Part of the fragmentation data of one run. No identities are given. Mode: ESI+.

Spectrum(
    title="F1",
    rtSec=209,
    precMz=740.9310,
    peakList=[(740.9254, 100), (738.4447, 90), (133.0853, 27), (738.9489, 24), (729.9407, 18), (437.2370, 14), (730.4277, 13), (305.1559, 11), (393.2071, 11), (732.4099, 11)]
)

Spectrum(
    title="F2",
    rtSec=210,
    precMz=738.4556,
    peakList=[(738.4478, 100), (734.4158, 22), (157.0823, 17), (177.1109, 16), (730.4404, 16), (199.0924, 14), (97.0662, 14), (736.2434, 14), (730.9348, 13), (699.8853, 13)]
)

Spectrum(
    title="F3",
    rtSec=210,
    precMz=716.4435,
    peakList=[(716.4348, 100), (133.0845, 17), (707.9213, 14), (710.9027, 12), (710.4017, 9), (481.2615, 9), (305.1527, 8), (287.1460, 8), (393.2116, 8), (708.4229, 8)]
)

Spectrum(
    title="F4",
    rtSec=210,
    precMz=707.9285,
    peakList=[(707.9251, 100), (133.0858, 20), (699.4045, 16), (349.1748, 12), (365.1370, 11), (137.0591, 10), (437.2357, 8), (481.2592, 8), (239.1449, 7), (175.0901, 7)]
)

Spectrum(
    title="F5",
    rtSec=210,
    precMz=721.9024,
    peakList=[(721.8969, 100), (719.4109, 89), (718.9132, 80), (719.9147, 47), (133.0851, 17), (718.3820, 14), (437.2346, 14), (481.2609, 12), (710.3984, 11), (349.1820, 10)]
)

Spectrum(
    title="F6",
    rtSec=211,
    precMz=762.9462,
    peakList=[(762.9364, 100), (760.9644, 74), (760.4572, 39), (133.0840, 21), (177.1123, 14), (721.8831, 13), (755.4212, 12), (525.2885, 11), (751.9443, 11), (437.2362, 11)]
)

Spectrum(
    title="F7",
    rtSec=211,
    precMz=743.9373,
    peakList=[(741.4250, 100), (740.9239, 83), (741.9252, 44), (742.4301, 43), (740.4002, 17), (525.2943, 17), (732.4095, 16), (261.1329, 13), (393.2137, 11), (437.2330, 11)]
)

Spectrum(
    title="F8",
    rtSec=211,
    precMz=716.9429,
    peakList=[(716.9357, 100), (133.0846, 37), (708.4307, 20), (710.3996, 20), (569.3133, 17), (181.0493, 16), (305.1545, 15), (349.1783, 15), (708.9203, 15), (699.4158, 13)]
)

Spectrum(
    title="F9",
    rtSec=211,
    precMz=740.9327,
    peakList=[(740.9252, 100), (738.4471, 65), (738.9504, 47), (730.4417, 20), (729.9346, 18), (133.0854, 16), (732.4125, 13), (732.9138, 8), (393.2083, 8), (481.2600, 8)]
)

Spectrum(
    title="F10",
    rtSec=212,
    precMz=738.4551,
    peakList=[(738.4493, 100), (133.0845, 19), (729.9324, 11), (732.4119, 10), (177.1108, 10), (437.2353, 10), (481.2564, 10), (730.4368, 9), (525.2871, 7), (393.2086, 7)]
)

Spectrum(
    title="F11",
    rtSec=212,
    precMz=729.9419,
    peakList=[(729.9332, 100), (133.0844, 30), (721.4352, 14), (437.2435, 9), (728.3800, 9), (283.1811, 9), (721.9286, 8), (177.1065, 8), (307.1850, 7), (221.1360, 6)]
)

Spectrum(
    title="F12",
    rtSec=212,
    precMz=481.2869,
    peakList=[(481.2820, 100), (133.0848, 58), (459.2765, 34), (177.1103, 33), (239.1460, 32), (313.8502, 31), (415.2498, 24), (371.2276, 23), (283.1796, 22), (195.1214, 20)]
)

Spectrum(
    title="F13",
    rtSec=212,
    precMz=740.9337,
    peakList=[(740.9236, 100), (738.4498, 64), (738.9506, 53), (133.0853, 16), (730.4382, 9), (481.2570, 9), (732.4072, 8), (729.9323, 8), (305.1581, 8), (525.2859, 7)]
)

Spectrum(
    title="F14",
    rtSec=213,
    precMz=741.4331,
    peakList=[(741.4240, 100), (738.4476, 97), (738.9484, 74), (133.0846, 45), (739.4474, 37), (525.2883, 16), (481.2610, 16), (729.9307, 13), (177.1112, 13), (131.0666, 12)]
)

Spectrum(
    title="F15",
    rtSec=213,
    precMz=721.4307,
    peakList=[(721.4205, 100), (133.0839, 28), (719.4081, 21), (718.9068, 18), (177.1093, 15), (125.0562, 11), (719.8982, 11), (525.2864, 11), (287.1550, 9), (117.0647, 8)]
)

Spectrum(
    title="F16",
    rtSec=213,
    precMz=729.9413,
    peakList=[(729.9329, 100), (137.0645, 15), (177.1086, 15), (569.3106, 15), (133.0857, 12), (131.0818, 10), (547.3232, 10), (721.9261, 9), (448.2947, 9), (141.0878, 8)]
)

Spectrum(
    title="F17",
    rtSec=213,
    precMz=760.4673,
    peakList=[(760.4621, 100), (133.0844, 13), (752.4487, 11), (754.4225, 9), (343.1031, 8), (437.2337, 8), (751.9474, 7), (181.0498, 6), (754.9296, 6), (752.9495, 4)]
)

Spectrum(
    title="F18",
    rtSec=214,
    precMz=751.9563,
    peakList=[(751.9503, 100), (133.0840, 11), (438.2375, 10), (177.1098, 8), (239.1429, 8), (221.1381, 7), (437.2356, 7), (349.1801, 7), (419.2267, 6), (749.3767, 6)]
)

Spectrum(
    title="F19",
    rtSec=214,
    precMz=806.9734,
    peakList=[(806.9669, 100), (804.4869, 97), (804.9841, 60), (133.0843, 26), (393.2056, 25), (331.1756, 21), (349.1750, 18), (110.0674, 16), (201.1230, 15), (796.4624, 15)]
)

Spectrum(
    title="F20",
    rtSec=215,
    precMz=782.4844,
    peakList=[(782.4738, 100), (133.0859, 42), (773.9576, 16), (525.2794, 13), (569.3061, 11), (776.9329, 9), (481.2616, 8), (776.4356, 8), (437.2359, 8), (177.1119, 7)]
)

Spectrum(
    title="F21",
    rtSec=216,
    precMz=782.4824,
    peakList=[(782.4722, 100), (365.1361, 81), (133.0843, 28), (243.1182, 19), (525.2844, 19), (221.1340, 16), (367.1340, 16), (657.3676, 16), (177.1104, 15), (774.4530, 13)]
)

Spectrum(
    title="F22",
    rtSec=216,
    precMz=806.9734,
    peakList=[(806.9640, 100), (804.4910, 68), (804.9882, 59), (133.0849, 26), (795.9714, 13), (177.1122, 10), (437.2321, 10), (796.4789, 10), (525.2899, 9), (327.1984, 9)]
)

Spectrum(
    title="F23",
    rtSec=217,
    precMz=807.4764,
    peakList=[(807.4652, 100), (804.9871, 60), (804.4866, 50), (133.0849, 32), (805.4908, 23), (525.2894, 20), (375.1960, 16), (805.3084, 13), (332.1705, 12), (481.2611, 12)]
)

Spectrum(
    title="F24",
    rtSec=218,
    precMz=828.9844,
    peakList=[(828.9790, 100), (826.5054, 74), (827.0070, 63), (133.0848, 23), (569.3203, 11), (613.3380, 11), (525.2845, 10), (420.2409, 10), (820.4553, 10), (177.1085, 9)]
)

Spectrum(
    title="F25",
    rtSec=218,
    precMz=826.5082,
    peakList=[(826.4990, 100), (133.0871, 34), (287.1726, 12), (177.1111, 12), (818.4846, 12), (305.1599, 12), (525.2888, 12), (309.1680, 11), (767.4449, 11), (817.9897, 10)]
)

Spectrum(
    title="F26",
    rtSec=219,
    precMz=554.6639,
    peakList=[(554.6595, 100), (133.0850, 28), (551.6709, 23), (552.9885, 20), (177.1123, 19), (551.3310, 18), (525.6454, 16), (327.1964, 15), (551.9905, 15), (545.9944, 15)]
)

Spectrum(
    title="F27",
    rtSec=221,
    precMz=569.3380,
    peakList=[(569.3314, 100), (566.0110, 42), (567.6628, 36), (560.3310, 26), (133.0860, 22), (566.7054, 21), (227.1241, 19), (481.2644, 19), (371.1473, 18), (566.3488, 17)]
)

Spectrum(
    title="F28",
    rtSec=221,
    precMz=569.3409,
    peakList=[(133.0839, 100), (567.6665, 93), (239.1488, 82), (554.9860, 79), (327.2004, 77), (387.2283, 75), (567.3137, 75), (177.1077, 73), (221.1353, 71), (566.3521, 64)]
)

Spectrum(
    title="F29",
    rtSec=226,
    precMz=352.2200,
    peakList=[(352.2169, 100), (350.1923, 34), (324.1606, 21), (349.2069, 21), (219.1002, 18), (220.0754, 18), (298.0996, 17), (195.1014, 17), (121.0980, 16), (149.0956, 15)]
)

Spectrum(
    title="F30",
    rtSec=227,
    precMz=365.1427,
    peakList=[(363.1725, 100), (167.0688, 94), (183.0557, 72), (164.1164, 67), (193.0581, 67), (264.1628, 64), (320.0997, 64), (123.0474, 61), (157.1246, 61), (199.1328, 61)]
)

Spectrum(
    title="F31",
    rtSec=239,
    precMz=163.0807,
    peakList=[(105.0322, 100), (106.0342, 13), (140.0577, 5), (148.0533, 5), (101.9484, 4), (75.9060, 4), (105.1041, 4)]
)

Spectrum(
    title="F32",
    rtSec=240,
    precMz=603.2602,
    peakList=[(365.1349, 100), (366.1415, 17), (367.1435, 15), (131.0499, 10), (336.2006, 10), (471.5261, 9), (261.1080, 9), (442.1534, 9), (121.0738, 8), (363.1783, 8)]
)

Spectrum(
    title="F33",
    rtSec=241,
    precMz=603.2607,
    peakList=[(365.1332, 100), (261.1061, 24), (366.1405, 23), (433.1747, 19), (179.0695, 12), (183.1040, 12), (260.0459, 10), (307.1711, 10), (143.1024, 9), (359.2238, 9)]
)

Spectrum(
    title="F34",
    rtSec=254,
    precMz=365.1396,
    peakList=[(365.1349, 100), (363.1820, 15), (363.2261, 11), (151.0071, 8), (157.0945, 8), (233.1132, 8), (152.0766, 8), (166.1191, 7), (135.0886, 7), (191.0768, 7)]
)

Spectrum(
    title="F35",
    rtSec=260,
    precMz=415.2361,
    peakList=[(415.2305, 100), (227.1263, 37), (125.0965, 21), (171.0990, 17), (189.1080, 15), (199.1308, 14), (397.2169, 7), (235.1364, 7), (386.1286, 7), (363.2483, 7)]
)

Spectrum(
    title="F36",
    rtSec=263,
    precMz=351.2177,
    peakList=[(349.1958, 100), (308.1509, 30), (169.0868, 28), (209.1134, 26), (263.1169, 24), (304.2282, 24), (236.1647, 23), (185.1137, 22), (256.1745, 22), (315.1882, 22)]
)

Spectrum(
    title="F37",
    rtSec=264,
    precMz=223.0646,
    peakList=[(207.0302, 100), (208.0302, 30), (137.0932, 26), (210.0261, 23), (135.0793, 22), (160.9569, 19), (213.0014, 19), (221.1532, 18), (165.1266, 17), (118.9981, 16)]
)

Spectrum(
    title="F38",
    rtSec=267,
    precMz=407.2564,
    peakList=[(407.2535, 100), (387.2346, 17), (121.0394, 10), (181.1214, 9), (207.0717, 9), (116.0775, 9), (155.0976, 9), (187.1265, 9), (388.3666, 9), (217.1389, 8)]
)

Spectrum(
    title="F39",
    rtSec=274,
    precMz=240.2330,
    peakList=[(240.2301, 100), (163.0745, 14), (183.1721, 5), (143.1095, 4), (105.0300, 4), (101.9465, 3), (149.0954, 3), (109.0956, 3), (118.0975, 3), (238.2440, 3)]
)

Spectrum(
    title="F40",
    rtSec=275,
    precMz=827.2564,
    peakList=[(425.1189, 100), (426.1225, 27), (395.0682, 11), (425.2440, 8), (343.2961, 6), (368.0841, 6), (410.0993, 5), (396.0794, 5), (565.3636, 5), (119.0848, 5)]
)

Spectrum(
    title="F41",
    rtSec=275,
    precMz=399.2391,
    peakList=[(399.2363, 100), (329.0616, 52), (373.0860, 48), (241.0513, 47), (243.0677, 47), (311.0634, 42), (228.1316, 41), (312.0630, 37), (171.1002, 36), (387.1044, 36)]
)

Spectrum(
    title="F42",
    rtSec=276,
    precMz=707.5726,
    peakList=[(365.2745, 100), (707.5663, 94), (240.2327, 30), (307.2687, 27), (126.0527, 19), (533.9170, 19), (366.2755, 15), (241.2284, 15), (262.2136, 15), (259.1459, 10)]
)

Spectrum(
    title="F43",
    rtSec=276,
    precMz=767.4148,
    peakList=[(365.2758, 100), (240.2311, 47), (366.2779, 36), (343.2945, 26), (307.2715, 25), (262.2121, 17), (365.1337, 13), (183.1767, 12), (619.3564, 10), (126.0542, 9)]
)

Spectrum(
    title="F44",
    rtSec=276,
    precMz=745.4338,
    peakList=[(240.2307, 100), (343.2939, 40), (365.2734, 24), (344.2946, 22), (241.2349, 17), (229.1237, 14), (487.7979, 11), (366.2784, 11), (711.3609, 11), (262.2134, 10)]
)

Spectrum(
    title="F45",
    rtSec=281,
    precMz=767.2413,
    peakList=[(425.1172, 100), (365.0999, 78), (395.0714, 28), (335.0483, 20), (426.1234, 19), (325.1922, 18), (105.0696, 15), (427.1330, 13), (366.1014, 13), (396.0706, 11)]
)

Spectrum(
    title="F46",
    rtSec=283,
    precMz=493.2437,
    peakList=[(493.2379, 100), (491.2889, 12), (450.1451, 10), (119.0848, 9), (163.0737, 9), (344.1136, 9), (245.0773, 8), (196.0140, 8), (243.0553, 8), (277.1404, 8)]
)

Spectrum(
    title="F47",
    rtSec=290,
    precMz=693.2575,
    peakList=[(261.1071, 100), (455.1284, 60), (456.1298, 35), (262.1096, 17), (171.1391, 16), (445.2360, 14), (135.0771, 13), (355.2220, 13), (691.4199, 12), (382.0645, 11)]
)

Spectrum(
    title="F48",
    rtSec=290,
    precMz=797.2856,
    peakList=[(365.1344, 100), (455.1297, 44), (366.1370, 37), (425.0797, 20), (345.1361, 12), (433.1573, 11), (794.3683, 11), (575.3203, 9), (149.0930, 9), (413.9075, 9)]
)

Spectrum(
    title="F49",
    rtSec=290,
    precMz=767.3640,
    peakList=[(335.2182, 100), (337.1023, 74), (455.1301, 33), (337.2344, 17), (456.1284, 17), (425.0826, 12), (336.2173, 11), (333.2070, 9), (181.1205, 9), (317.2000, 9)]
)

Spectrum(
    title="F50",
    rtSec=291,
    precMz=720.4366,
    peakList=[(288.2883, 100), (433.1485, 60), (403.0999, 41), (434.1536, 26), (345.0769, 14), (417.1108, 13), (404.1068, 12), (270.2758, 11), (289.2927, 10), (455.1289, 10)]
)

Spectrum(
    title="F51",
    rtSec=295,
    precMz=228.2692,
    peakList=[(228.2667, 100), (212.2350, 35), (145.9225, 19), (199.0961, 16), (105.0368, 16), (99.9628, 14), (203.1109, 14), (169.1514, 13), (119.0131, 13), (226.2122, 13)]
)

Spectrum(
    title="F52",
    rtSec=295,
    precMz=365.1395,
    peakList=[(110.0723, 100), (99.0446, 71), (156.0708, 71), (209.1134, 71), (229.0663, 71), (349.2210, 71), (93.0461, 68), (183.0313, 62), (363.1640, 62), (147.0293, 56)]
)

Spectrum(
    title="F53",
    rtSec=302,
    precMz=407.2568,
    peakList=[(407.2534, 100), (389.2424, 23), (121.0394, 14), (131.0834, 10), (124.0473, 8), (93.0423, 7), (107.9647, 7), (239.1993, 7), (210.1383, 7), (245.1364, 7)]
)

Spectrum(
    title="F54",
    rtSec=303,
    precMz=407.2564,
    peakList=[(407.2519, 100), (121.0367, 20), (389.2406, 17), (119.0848, 16), (193.0222, 10), (109.0292, 10), (379.1363, 10), (122.0406, 9), (139.0761, 9), (138.1001, 9)]
)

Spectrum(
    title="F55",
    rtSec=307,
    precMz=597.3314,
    peakList=[(595.3351, 100), (595.2938, 76), (559.3333, 53), (192.1061, 47), (547.7422, 45), (209.1192, 44), (458.8508, 44), (185.0812, 42), (202.1318, 42), (308.2173, 42)]
)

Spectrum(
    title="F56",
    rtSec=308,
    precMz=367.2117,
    peakList=[(365.1345, 100), (367.2088, 62), (348.2488, 10), (209.0848, 7), (365.2370, 7), (121.0345, 6), (181.1186, 6), (282.0304, 6), (365.0784, 6), (135.1141, 5)]
)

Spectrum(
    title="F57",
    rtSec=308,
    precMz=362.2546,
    peakList=[(163.0741, 100), (105.0336, 87), (164.0782, 45), (115.0536, 39), (327.2093, 36), (280.1505, 35), (199.1671, 32), (353.1901, 32), (107.0453, 31), (129.0540, 31)]
)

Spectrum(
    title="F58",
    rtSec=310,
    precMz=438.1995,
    peakList=[(438.1960, 100), (436.2887, 22), (435.2800, 14), (119.0819, 6), (91.0529, 6), (323.2197, 6), (173.0316, 6), (199.1441, 6), (368.0271, 6), (136.0819, 5)]
)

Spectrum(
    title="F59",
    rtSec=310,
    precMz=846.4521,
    peakList=[(415.2107, 100), (437.1915, 59), (119.0842, 43), (432.2371, 29), (416.2142, 24), (135.0793, 24), (107.0850, 9), (433.2388, 9), (281.1372, 9), (417.2160, 9)]
)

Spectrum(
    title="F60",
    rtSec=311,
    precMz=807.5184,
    peakList=[(393.3063, 100), (394.3098, 33), (335.3017, 17), (268.2636, 12), (437.1919, 11), (336.3056, 8), (409.2702, 8), (290.2453, 7), (396.3216, 6), (415.2133, 6)]
)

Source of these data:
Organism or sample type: Homo sapiens
Acquired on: maXis
Study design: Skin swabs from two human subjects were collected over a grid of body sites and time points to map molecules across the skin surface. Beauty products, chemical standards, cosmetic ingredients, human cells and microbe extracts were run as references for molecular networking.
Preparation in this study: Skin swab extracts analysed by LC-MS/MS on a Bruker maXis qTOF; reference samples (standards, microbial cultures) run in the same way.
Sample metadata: material: skin swab
Dataset: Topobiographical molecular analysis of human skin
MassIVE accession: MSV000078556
